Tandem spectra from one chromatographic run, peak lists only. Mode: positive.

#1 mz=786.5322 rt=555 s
{"peaks": [[124.086, 999], [125.089, 58], [233.167, 42], [319.222, 62], [327.075, 53], [383.136, 42], [439.202, 98], [495.257, 175], [496.270, 53], [551.333, 170], [607.385, 80], [663.453, 402], [664.460, 229], [786.529, 67]]}

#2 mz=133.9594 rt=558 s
{"peaks": [[123.964, 999], [133.959, 266]]}

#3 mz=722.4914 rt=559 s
{"peaks": [[115.078, 283], [175.134, 292], [327.080, 818], [383.143, 346], [439.203, 703], [495.273, 460], [496.263, 665], [551.332, 665], [607.387, 730], [608.403, 271], [663.456, 999], [664.435, 258], [664.471, 338], [665.462, 262]]}

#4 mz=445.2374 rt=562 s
{"peaks": [[113.056, 82], [149.021, 150], [158.988, 116], [216.129, 123], [223.059, 150], [225.045, 188], [333.221, 114], [358.318, 100], [359.031, 89], [361.017, 75], [383.354, 95], [429.099, 134], [443.279, 77], [445.243, 999]]}

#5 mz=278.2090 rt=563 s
{"peaks": [[87.044, 447], [99.045, 551], [107.072, 807], [165.076, 503], [166.087, 999], [175.111, 471], [199.130, 320], [207.117, 607], [212.025, 519], [221.117, 567], [233.130, 487], [254.057, 575], [254.948, 272], [261.218, 352]]}

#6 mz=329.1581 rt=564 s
{"peaks": [[116.075, 209], [153.086, 253], [187.096, 288], [292.223, 148], [307.203, 65], [310.305, 501], [323.968, 183], [327.206, 188], [329.159, 999]]}

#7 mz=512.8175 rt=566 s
{"peaks": [[124.090, 809], [142.939, 999], [160.954, 389], [172.099, 420], [253.269, 270], [277.134, 507], [298.281, 404], [323.148, 571], [489.802, 420], [492.442, 380], [510.397, 301], [510.448, 262], [511.263, 650], [511.287, 626]]}

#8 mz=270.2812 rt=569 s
{"peaks": [[169.081, 105], [171.110, 54], [193.126, 109], [212.097, 112], [212.208, 99], [231.126, 58], [237.147, 79], [253.135, 90], [270.278, 999]]}

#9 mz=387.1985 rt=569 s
{"peaks": [[133.062, 70], [174.990, 92], [231.089, 70], [283.163, 96], [309.205, 100], [326.998, 162], [339.257, 187], [368.167, 66], [371.318, 147], [385.206, 134], [385.265, 207], [387.197, 999]]}

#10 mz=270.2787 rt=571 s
{"peaks": [[113.061, 140], [135.076, 85], [191.142, 35], [211.092, 59], [215.179, 52], [230.137, 83], [237.136, 77], [251.196, 160], [270.276, 999]]}

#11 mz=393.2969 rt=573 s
{"peaks": [[87.041, 878], [91.053, 999], [109.098, 662], [177.124, 482], [209.151, 638], [233.171, 421], [272.798, 421], [275.105, 542], [323.125, 975], [359.268, 421], [374.347, 638], [377.265, 445], [377.323, 421], [391.175, 963]]}

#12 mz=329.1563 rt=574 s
{"peaks": [[114.093, 271], [139.115, 59], [153.054, 130], [169.078, 49], [176.993, 130], [179.105, 200], [181.079, 204], [193.120, 133], [236.142, 176], [268.286, 197], [270.249, 194], [327.273, 120], [329.158, 999]]}

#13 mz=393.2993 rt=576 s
{"peaks": [[95.049, 55], [145.101, 58], [183.181, 79], [199.153, 71], [214.157, 82], [237.161, 55], [317.252, 83], [331.273, 57], [333.268, 80], [334.316, 55], [359.267, 71], [377.325, 54], [391.164, 134], [393.300, 999]]}

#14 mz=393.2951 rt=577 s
{"peaks": [[95.084, 54], [113.132, 106], [125.136, 83], [209.114, 75], [283.238, 49], [289.208, 76], [331.304, 65], [359.254, 81], [391.205, 78], [393.294, 999]]}

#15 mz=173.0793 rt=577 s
{"peaks": [[171.937, 229], [172.098, 216], [173.077, 999]]}

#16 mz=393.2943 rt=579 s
{"peaks": [[97.064, 160], [137.130, 173], [145.095, 140], [149.029, 176], [167.039, 233], [192.070, 203], [195.120, 300], [229.036, 133], [281.176, 203], [281.759, 73], [319.345, 107], [323.145, 133], [391.202, 100], [393.294, 999]]}

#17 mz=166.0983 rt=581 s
{"peaks": [[107.059, 31], [109.070, 152], [124.089, 335], [166.099, 999]]}

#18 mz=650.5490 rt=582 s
{"peaks": [[149.138, 72], [175.145, 61], [181.137, 48], [187.149, 41], [231.212, 60], [324.230, 38], [334.272, 113], [335.274, 36], [374.334, 36], [402.338, 135], [432.337, 39], [458.362, 42], [647.421, 55], [650.549, 999]]}

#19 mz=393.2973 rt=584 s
{"peaks": [[149.023, 158], [199.165, 58], [208.053, 86], [257.116, 41], [295.156, 58], [333.269, 60], [334.206, 37], [355.073, 70], [375.256, 75], [391.208, 93], [393.295, 999]]}

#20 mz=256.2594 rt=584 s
{"peaks": [[85.100, 221], [98.067, 134], [119.867, 54], [124.120, 176], [145.098, 188], [228.092, 152], [239.162, 212], [256.260, 999]]}

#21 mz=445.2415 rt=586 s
{"peaks": [[111.082, 238], [123.083, 179], [225.041, 217], [229.116, 166], [234.134, 221], [241.102, 221], [263.152, 162], [307.181, 259], [333.094, 170], [359.025, 417], [443.221, 251], [443.317, 574], [443.369, 259], [445.244, 999]]}

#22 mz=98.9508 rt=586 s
{"peaks": [[98.070, 999], [98.950, 635], [99.056, 759], [99.094, 295]]}

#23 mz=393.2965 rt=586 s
{"peaks": [[111.119, 234], [127.073, 180], [149.025, 149], [153.096, 144], [167.027, 131], [223.097, 149], [263.166, 131], [279.157, 223], [289.280, 100], [313.181, 113], [313.292, 123], [317.242, 108], [393.296, 999]]}

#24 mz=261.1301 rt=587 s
{"peaks": [[147.074, 228], [201.168, 143], [231.236, 52], [261.131, 999]]}

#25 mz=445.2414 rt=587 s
{"peaks": [[147.120, 129], [183.060, 46], [184.065, 116], [216.184, 75], [217.163, 122], [263.079, 89], [295.148, 116], [400.225, 58], [419.962, 120], [442.398, 70], [443.299, 110], [443.336, 197], [443.400, 58], [445.237, 999]]}

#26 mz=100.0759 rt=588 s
{"peaks": [[100.075, 999], [100.427, 62], [100.547, 48]]}

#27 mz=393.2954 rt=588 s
{"peaks": [[149.021, 125], [194.121, 61], [356.068, 81], [391.251, 75], [391.339, 53], [393.298, 999]]}

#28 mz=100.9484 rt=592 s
{"peaks": [[82.935, 232], [92.932, 195], [100.951, 999]]}

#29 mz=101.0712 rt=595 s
{"peaks": [[98.947, 66], [101.071, 999]]}

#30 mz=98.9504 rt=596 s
{"peaks": [[80.944, 94], [88.006, 105], [98.951, 999]]}

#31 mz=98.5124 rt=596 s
{"peaks": [[77.997, 67], [80.937, 64], [81.939, 117], [84.948, 81], [87.004, 999], [88.003, 97], [90.947, 215], [96.010, 212], [97.008, 135]]}

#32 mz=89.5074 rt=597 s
{"peaks": [[77.999, 88], [87.005, 999], [88.004, 77]]}

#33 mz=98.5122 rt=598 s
{"peaks": [[78.057, 102], [81.938, 65], [84.951, 78], [87.004, 999], [88.006, 204], [89.010, 101], [90.950, 145], [96.009, 296], [97.008, 153]]}

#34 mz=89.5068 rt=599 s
{"peaks": [[78.000, 45], [87.005, 999], [88.003, 44]]}

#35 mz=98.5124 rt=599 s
{"peaks": [[80.941, 71], [87.004, 999], [88.005, 62], [90.946, 112], [95.010, 80], [96.010, 266], [97.012, 76]]}

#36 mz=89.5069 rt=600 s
{"peaks": [[87.004, 999]]}

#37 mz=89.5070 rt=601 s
{"peaks": [[77.999, 164], [84.056, 63], [87.004, 999], [89.505, 87]]}

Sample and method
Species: Homo sapiens
Acquired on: maXis
Preparation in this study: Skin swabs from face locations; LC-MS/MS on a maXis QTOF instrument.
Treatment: Colgate facial cleanser
Time: day 14, 88 hours after use
Material: facial skin swab
Project: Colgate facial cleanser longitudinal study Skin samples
